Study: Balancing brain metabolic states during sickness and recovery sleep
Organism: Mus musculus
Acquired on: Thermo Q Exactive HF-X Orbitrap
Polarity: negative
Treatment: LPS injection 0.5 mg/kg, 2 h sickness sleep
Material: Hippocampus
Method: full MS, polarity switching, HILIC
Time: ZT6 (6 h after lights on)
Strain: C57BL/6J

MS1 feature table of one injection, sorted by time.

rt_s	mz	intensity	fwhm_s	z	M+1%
687	121.0293	4.5e6	8	-	-
687	73.0294	2.5e6	19	1	5
687	366.9834	1.7e6	10	-	-
687	151.0399	1.5e6	206	-	-
688	89.0243	1.7e6	27	-	-
688	85.0294	1.0e6	304	-	-
688	604.0700	3.4e5	9	-	-
689	101.0606	4.3e6	18	-	-
689	111.0086	4.1e6	6	-	-
689	156.9425	8.7e5	10	-	-
689	352.8996	8.4e5	67	-	-
690	138.0195	4.0e6	24	-	-
690	174.2846	4.7e5	9	-	-
691	96.9695	4.3e6	17	-	-
691	143.1076	3.6e6	7	-	-
691	205.0350	1.3e6	3	1	15
691	234.9357	6.9e5	120	-	-
691	612.7581	3.3e5	11	-	-
694	174.9523	3.1e6	32	-	-
694	168.9907	2.4e6	9	-	-
694	514.9524	1.4e6	9	-	-
694	690.9174	4.2e5	8	-	-
694	217.8932	3.5e5	9	-	-
695	205.0352	2.7e6	7	1	7
696	101.0607	4.4e6	27	-	-
696	254.9229	5.4e5	27	-	-
696	305.8752	5.2e5	16	-	-
697	314.8994	4.0e6	10	-	-
698	93.0345	4.9e6	34	-	-
698	134.0471	1.7e6	100	-	-
698	166.9935	1.4e6	64	-	-
698	156.9497	7.3e5	30	-	-
699	143.1076	3.8e6	4	-	-
699	214.9365	3.0e6	25	-	-
699	394.8369	3.9e5	29	-	-
700	102.0640	3.9e5	111	-	-
701	157.1232	5.0e6	12	-	-
701	350.9083	7.0e5	39	-	-
701	220.1467	5.9e5	245	-	-
701	216.9252	5.3e5	52	-	-
701	368.9992	3.7e5	7	-	-
701	889.8035	3.6e5	13	-	-
703	143.1076	4.0e6	21	-	-
703	174.9528	2.7e6	26	-	-
703	174.9373	2.4e6	7	-	-
703	462.0667	9.9e5	8	1	10
703	350.9089	6.7e5	61	-	-
704	230.5296	1.5e6	9	2	18
704	88.0403	5.2e5	201	-	-
705	173.0091	3.6e5	7	-	-
705	87.4763	3.5e5	16	-	-
706	176.9357	2.6e6	69	-	-
706	174.9384	2.3e6	7	-	-
706	112.0515	2.2e6	10	-	-
706	890.7870	3.8e5	12	-	-
708	174.9635	7.6e5	11	-	-
708	147.9374	3.4e5	18	-	-
709	121.0293	4.5e6	13	-	-
709	96.9695	3.8e6	15	-	-
709	87.0450	3.5e6	7	-	-
709	73.0294	2.6e6	12	-	-
709	129.0919	2.5e6	4	-	-
709	432.8660	1.5e6	19	-	-
709	89.0243	1.4e6	7	-	-
709	244.9080	3.4e5	178	-	-
710	174.9753	2.1e6	11	-	-
710	296.8820	7.0e5	20	-	-
710	156.9619	6.2e5	11	-	-
710	354.8791	5.5e5	64	-	-
710	174.9142	3.6e5	26	-	-
712	138.0195	3.8e6	11	-	-
712	112.0514	2.7e6	6	-	-
712	278.8714	4.4e5	15	-	-
712	135.9449	4.1e5	58	-	-
713	219.1752	4.0e6	6	-	-
714	129.0919	2.6e6	13	-	-
714	174.9373	2.0e6	9	-	-
714	156.9295	6.0e5	7	-	-
714	320.9779	5.8e5	9	-	-
714	159.9853	4.6e5	9	-	-
715	496.9420	3.7e5	8	-	-
716	174.9985	3.5e5	18	-	-
717	579.0272	4.6e5	10	-	-
718	174.9624	1.3e6	36	-	-
719	338.9885	3.4e6	8	1	9
719	174.9387	1.7e6	6	-	-
719	332.9100	1.4e6	107	-	-
719	514.9526	9.1e5	8	-	-
719	129.0192	9.1e5	10	-	-
720	87.0450	3.4e6	12	-	-
720	174.9610	2.5e6	66	-	-
720	171.1389	1.9e6	305	-	-
720	168.9907	1.6e6	8	-	-
720	156.9498	6.0e5	18	-	-
720	350.9330	5.5e5	27	-	-
720	173.0092	3.5e5	9	-	-
722	93.0345	4.8e6	19	-	-
722	121.0294	4.4e6	6	-	-
722	174.9752	2.1e6	13	-	-
722	156.9618	6.1e5	16	-	-
722	174.9648	5.7e5	27	-	-
722	177.9256	4.8e5	11	-	-
722	350.9734	3.4e5	16	-	-
724	84.0090	2.0e6	28	-	-
724	237.0073	5.3e5	8	-	-
725	157.1233	4.7e6	10	-	-
725	152.0352	5.7e5	656	-	-
726	96.9695	3.5e6	18	-	-
726	87.0451	3.4e6	13	-	-
726	73.0294	2.6e6	12	-	-
726	334.8893	5.3e5	33	-	-
727	93.0345	4.9e6	12	-	-
727	121.0294	4.6e6	6	-	-
727	176.9606	3.4e6	6	-	-
727	129.0920	2.7e6	13	-	-
727	89.0243	1.6e6	25	-	-
728	174.9372	1.7e6	12	-	-
731	236.9123	8.8e5	10	-	-
731	350.8671	3.4e5	19	-	-
732	73.0294	2.8e6	16	-	-
733	174.9380	1.7e6	9	-	-
734	138.0195	3.7e6	7	-	-
735	143.1076	3.7e6	9	-	-
736	101.0607	4.5e6	12	-	-
736	214.9366	2.5e6	27	-	-
736	275.8818	1.2e6	117	1	18
737	115.0763	5.0e6	12	-	-
737	196.8947	4.0e5	89	-	-
738	129.0921	2.7e6	9	-	-
740	219.1753	4.2e6	29	-	-
740	112.0515	2.7e6	4	-	-
741	174.9753	1.8e6	15	-	-
741	350.9332	5.8e5	41	-	-
741	156.9617	5.7e5	18	-	-
741	174.9690	4.1e5	21	-	-
741	350.9732	3.7e5	17	-	-
741	801.8214	3.6e5	27	-	-
742	112.9855	7.1e5	387	-	-
743	93.0345	4.7e6	11	-	-
743	101.0607	4.4e6	10	-	-
743	256.8713	5.4e5	109	-	-
744	121.0294	4.5e6	8	-	-
744	87.0451	3.4e6	9	-	-
744	112.0515	2.0e6	6	-	-
744	174.9526	1.8e6	20	-	-
744	272.8874	5.6e5	88	-	-
744	166.0510	3.4e5	679	-	-
745	96.9695	3.6e6	9	-	-
745	176.9606	3.0e6	12	-	-
745	336.8685	2.6e6	19	-	-
746	143.1076	3.7e6	11	-	-
746	512.8323	8.0e5	17	-	-
747	101.0607	4.4e6	11	-	-
747	174.9521	2.0e6	28	-	-
747	174.9525	2.0e6	33	-	-
747	134.0471	1.9e6	13	-	-
747	176.9357	1.4e6	64	-	-
747	178.9151	1.0e6	17	2	18
747	358.8378	5.7e5	18	1	15
747	156.9418	5.2e5	24	-	-
747	174.9428	4.0e5	13	-	-
750	96.9695	3.4e6	15	-	-
750	174.9372	1.6e6	13	-	-
750	134.0471	1.5e6	3	-	-
751	112.0515	2.5e6	8	-	-
751	84.0090	1.5e6	8	-	-
752	121.0294	4.6e6	7	-	-
752	219.1753	4.1e6	9	-	-
752	534.8703	4.4e5	90	-	-
753	93.0345	4.8e6	10	-	-
753	143.1076	3.6e6	4	-	-
753	73.0294	2.6e6	17	-	-
753	174.9378	1.6e6	7	-	-
754	156.9427	5.2e5	55	-	-
755	138.0195	4.0e6	13	-	-
755	171.1390	1.9e6	45	-	-
756	121.0294	4.4e6	11	-	-
756	219.1753	4.2e6	39	-	-
756	87.0450	3.4e6	16	-	-
756	89.0243	2.0e6	13	-	-
756	350.9080	4.9e5	29	-	-
757	174.9759	9.7e5	13	-	-
759	350.9101	5.0e5	18	-	-
760	84.0090	1.9e6	16	-	-
761	143.1076	3.7e6	11	-	-
761	166.9936	1.6e6	55	-	-
761	92.0216	4.8e5	160	-	-
761	890.7866	3.4e5	53	-	-
762	174.9379	1.4e6	10	-	-
762	496.0262	1.2e6	9	1	14
762	320.0621	1.2e6	9	1	13
762	302.0515	4.8e5	9	-	-
763	214.9365	2.4e6	17	-	-
763	134.0471	1.5e6	13	-	-
763	174.9432	4.5e5	17	-	-
764	93.0345	4.8e6	20	-	-
764	138.0195	4.1e6	15	-	-
764	73.0294	2.7e6	11	-	-
764	174.9523	2.0e6	36	-	-
764	174.9759	1.0e6	13	-	-
764	116.0796	4.1e5	167	-	-
764	205.1596	3.2e5	89	-	-
764	170.9970	3.2e5	58	-	-
765	87.0451	3.6e6	4	-	-
766	101.0607	4.3e6	15	-	-
766	176.9606	2.7e6	6	-	-
768	157.1232	4.8e6	11	-	-
768	87.0450	3.5e6	6	-	-
769	121.0293	4.6e6	4	-	-
769	96.9695	3.4e6	13	-	-
769	237.9075	6.9e5	10	-	-
769	174.9694	3.3e5	11	-	-
770	94.9903	4.8e6	8	-	-
772	176.9606	2.9e6	24	-	-
772	112.0515	2.8e6	17	-	-
772	73.0294	2.6e6	4	-	-
772	214.9365	1.9e6	6	-	-
772	89.0243	1.5e6	4	1	6
773	84.0090	1.6e6	13	-	-
773	350.9332	4.6e5	58	-	-
773	156.9299	4.4e5	28	-	-
775	121.0293	4.2e6	7	-	-
775	89.0243	1.3e6	6	1	7
777	73.0294	2.5e6	7	-	-
778	96.9695	3.0e6	3	-	-
779	115.0763	4.8e6	10	-	-
779	84.0090	1.6e6	4	-	-
779	93.0012	1.0e6	63	-	-
779	112.9371	1.0e6	11	-	-
779	174.9439	4.3e5	9	-	-
779	288.9010	3.8e5	10	-	-
780	143.1076	3.5e6	17	-	-
780	214.9365	2.0e6	10	-	-
782	115.0763	4.9e6	4	-	-
782	138.0195	3.7e6	13	-	-
782	95.9800	5.3e5	176	-	-
782	156.9497	4.8e5	22	-	-
783	73.0294	2.6e6	10	-	-
783	174.9528	2.1e6	7	-	-
783	84.0090	1.5e6	3	-	-
783	174.9764	7.4e5	15	-	-
783	350.9101	5.4e5	12	-	-
783	165.0191	3.4e5	77	-	-
784	96.9695	3.1e6	19	-	-
786	84.0090	1.6e6	4	-	-
786	89.0243	1.6e6	11	-	-
786	317.8737	1.2e6	9	-	-
787	93.0345	4.8e6	10	-	-
787	115.0763	4.7e6	9	-	-
787	94.9902	4.7e6	6	-	-
787	121.0294	4.5e6	15	-	-
788	87.0450	3.6e6	21	-	-
788	112.0515	2.6e6	12	-	-
788	214.9366	1.9e6	8	-	-
790	156.9495	4.7e5	22	-	-
792	138.0195	3.8e6	10	-	-
792	350.9083	5.3e5	37	-	-
793	84.0090	1.6e6	13	-	-
793	350.9079	5.1e5	29	-	-
793	156.9421	4.7e5	6	-	-
795	171.1390	1.7e6	6	-	-
795	89.0244	1.4e6	6	1	5
795	179.0559	1.0e6	7	-	-
796	121.0294	4.6e6	6	-	-
796	94.9903	4.3e6	7	-	-
796	101.0607	4.2e6	16	-	-
796	129.0920	2.8e6	65	-	-
796	112.0515	2.7e6	4	-	-
796	156.9508	3.3e5	6	-	-
797	143.1076	3.9e6	7	-	-
797	87.0451	3.4e6	8	-	-
797	214.9366	1.8e6	12	-	-
797	174.9610	1.6e6	93	-	-
799	156.9497	4.5e5	26	-	-
800	174.9522	1.6e6	15	-	-
800	174.9752	1.2e6	11	-	-
800	156.9622	3.8e5	42	-	-
801	121.0293	4.4e6	12	-	-
801	129.0920	2.6e6	9	-	-
803	112.0515	2.7e6	10	-	-
803	102.0559	9.0e5	73	-	-
803	101.0243	7.0e5	280	-	-
806	143.1076	3.6e6	8	-	-
806	87.0450	3.6e6	11	-	-
806	73.0294	2.7e6	18	-	-
806	134.0471	1.6e6	42	-	-
806	89.0243	1.4e6	11	-	-
807	174.9376	1.3e6	11	-	-
807	174.9525	1.3e6	11	-	-
807	174.9764	7.9e5	4	-	-
807	156.9301	3.8e5	13	-	-
808	96.9695	3.0e6	11	-	-
808	115.0399	1.0e6	333	-	-
809	157.1232	4.8e6	11	-	-
809	166.9935	1.3e6	42	-	-
809	179.0559	1.1e6	37	-	-
809	145.0981	7.3e5	11	-	-
810	101.0607	4.5e6	22	-	-
810	93.0012	9.2e5	8	-	-
811	93.0345	4.6e6	27	-	-
811	174.9521	1.7e6	31	-	-
811	775.9025	3.5e5	11	-	-
812	78.9590	4.8e6	6	-	-
812	156.9420	3.4e5	7	-	-
814	94.9902	3.8e6	10	-	-
814	129.0920	2.5e6	7	-	-
814	156.9616	3.5e5	11	-	-
815	87.0450	3.3e6	6	-	-
815	89.0243	1.4e6	8	1	4
816	121.0293	4.3e6	9	-	-
816	176.9606	2.3e6	8	-	-
817	73.0294	2.5e6	7	-	-
818	112.0515	2.7e6	21	-	-
819	174.9379	1.1e6	11	-	-
819	238.8841	5.4e5	6	-	-
819	174.9737	5.3e5	4	-	-
820	115.0763	4.9e6	6	-	-
820	87.0450	3.5e6	10	-	-
821	174.9431	3.2e5	38	-	-
823	101.0607	4.4e6	7	-	-
823	219.1753	3.5e6	15	-	-
823	176.9606	1.9e6	6	-	-
823	512.8323	7.0e5	12	-	-
823	478.7905	6.4e5	6	-	-
824	414.8554	1.3e6	10	-	-
824	93.0012	9.6e5	36	-	-
825	115.0763	4.9e6	7	-	-
826	121.0293	4.6e6	9	-	-
826	94.9902	3.7e6	11	-	-
826	156.9421	3.5e5	12	-	-
827	101.0606	4.2e6	16	-	-
827	138.0195	3.9e6	8	-	-
827	398.8240	3.7e6	10	-	-
827	129.0920	2.6e6	12	-	-
827	198.9084	7.5e5	9	-	-
828	214.9365	1.5e6	12	-	-
830	516.8036	4.0e5	10	-	-
830	156.9422	3.9e5	19	-	-
832	494.8218	2.1e6	10	-	-
832	173.1043	1.4e6	6	-	-
832	670.7865	1.0e6	9	-	-
834	93.0345	4.7e6	28	-	-
834	143.1076	3.5e6	17	-	-
834	96.9695	2.8e6	12	-	-
834	183.1124	1.6e6	6	-	-
835	78.9590	4.8e6	9	-	-
835	138.0195	3.8e6	11	-	-
835	87.0450	3.4e6	9	-	-
835	129.0919	2.6e6	15	-	-
835	89.0243	1.5e6	16	-	-
836	173.1043	2.5e6	6	1	6
836	176.9606	2.2e6	27	-	-
836	131.0824	4.1e5	12	-	-
837	183.1124	1.8e6	9	-	-
837	84.0090	1.8e6	4	-	-
839	78.9590	4.8e6	9	-	-
841	84.0090	1.7e6	7	-	-
841	350.9088	3.6e5	52	-	-
842	94.9805	5.0e6	4	-	-
843	219.1753	3.3e6	17	-	-
844	106.0410	4.4e5	8	-	-
845	174.9746	1.1e6	8	-	-
846	87.0450	3.6e6	21	-	-
846	94.9903	3.5e6	10	-	-
846	174.9520	1.2e6	22	-	-
847	121.0294	4.4e6	6	-	-
847	101.0606	4.3e6	24	-	-
847	129.0919	2.5e6	24	-	-
847	73.0294	2.5e6	11	-	-
847	174.9758	1.2e6	4	-	-
848	80.9746	4.0e5	135	-	-
850	174.9377	1.1e6	9	-	-
850	156.9300	3.4e5	25	-	-
851	350.9084	3.8e5	24	-	-
852	94.9805	5.0e6	16	-	-
852	151.0399	1.3e6	45	-	-
853	157.1231	4.5e6	15	-	-
853	78.9590	4.4e6	10	-	-
853	112.0515	2.8e6	15	-	-
853	176.9606	2.1e6	6	-	-
853	89.0243	1.5e6	15	-	-
853	166.9935	1.1e6	15	-	-
854	174.9747	9.9e5	9	-	-
856	238.8915	4.9e6	11	-	-
856	143.1076	3.5e6	11	-	-
856	219.1752	3.4e6	12	-	-
856	94.9902	3.1e6	3	-	-
856	174.9492	5.3e5	13	-	-
857	115.0763	4.9e6	8	-	-
857	121.0293	4.6e6	12	-	-
859	174.9381	1.0e6	9	-	-
859	174.9762	7.6e5	7	-	-
859	790.8316	5.4e5	100	1	10
862	96.9695	2.9e6	26	-	-
862	73.0294	2.4e6	17	-	-
863	78.9589	4.5e6	9	-	-
863	93.0344	4.4e6	26	-	-
863	94.9902	3.3e6	19	-	-
863	176.9606	2.1e6	10	-	-
864	138.0195	3.9e6	31	-	-
